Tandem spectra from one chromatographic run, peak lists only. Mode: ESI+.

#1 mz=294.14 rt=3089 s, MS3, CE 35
moz = np.array([170.9600, 195.8783, 203.0847, 204.3673, 205.3470, 206.2262, 211.3260, 218.1497, 221.0636, 221.9874, 223.6462, 224.2612, 227.0443, 238.0461, 239.1418, 248.4167, 250.2337, 251.1314, 252.1453, 253.0549, 262.1721, 264.2234, 266.2146, 267.2419, 270.1436, 275.8993, 279.1664, 284.3629])
intensity = np.array([4, 25, 5, 4, 9, 8, 21, 9, 8, 12, 36, 100, 5, 40, 23, 10, 11, 9, 79, 15, 3, 8, 98, 6, 9, 10, 47, 7])

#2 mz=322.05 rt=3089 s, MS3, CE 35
moz = np.array([276.1823, 294.1941, 304.1588, 312.2332])
intensity = np.array([100, 75, 20, 18])

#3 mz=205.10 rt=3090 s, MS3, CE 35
moz = np.array([88.5076, 121.1190, 135.0556, 159.2204, 163.2897, 176.9489])
intensity = np.array([13, 32, 10, 100, 25, 72])

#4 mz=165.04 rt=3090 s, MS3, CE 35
moz = np.array([123.1428, 146.9787])
intensity = np.array([30, 100])

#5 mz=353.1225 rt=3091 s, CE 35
moz = np.array([161.0190, 335.1062])
intensity = np.array([100, 5])

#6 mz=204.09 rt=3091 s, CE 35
moz = np.array([95.9320, 114.0012, 125.9698, 126.9923, 138.0020, 144.0687, 150.0672, 155.9751, 167.9473, 186.0477, 187.0026])
intensity = np.array([19, 77, 24, 4, 32, 17, 13, 17, 100, 43, 3])

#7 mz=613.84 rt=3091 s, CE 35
moz = np.array([193.8645, 524.4001, 571.9349, 577.0567, 596.4127])
intensity = np.array([76, 20, 33, 100, 18])

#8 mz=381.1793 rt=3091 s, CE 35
moz = np.array([217.2686, 218.1198, 235.1628, 261.0899, 291.1528, 363.3224, 364.3913])
intensity = np.array([5, 8, 100, 29, 9, 9, 4])

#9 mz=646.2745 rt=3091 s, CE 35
moz = np.array([315.3680, 452.4265, 453.4365, 466.6549, 467.4982, 470.3157, 471.4080, 484.2859, 485.3658, 511.3981, 521.3294, 611.2441, 629.1093])
intensity = np.array([3, 35, 48, 6, 27, 20, 25, 54, 100, 4, 3, 3, 10])

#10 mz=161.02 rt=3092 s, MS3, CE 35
moz = np.array([133.0194])
intensity = np.array([100])

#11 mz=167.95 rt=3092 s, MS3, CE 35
moz = np.array([109.8796, 123.9125, 126.0241, 127.1125, 150.0081])
intensity = np.array([93, 6, 100, 6, 48])

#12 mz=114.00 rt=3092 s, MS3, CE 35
moz = np.array([95.9689])
intensity = np.array([100])

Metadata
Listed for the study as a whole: food metagenome, blank sample
Instrument: LTQ-FT (Thermo Fisher Scientific)
Run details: food: Honey; organism: food metagenome
Title: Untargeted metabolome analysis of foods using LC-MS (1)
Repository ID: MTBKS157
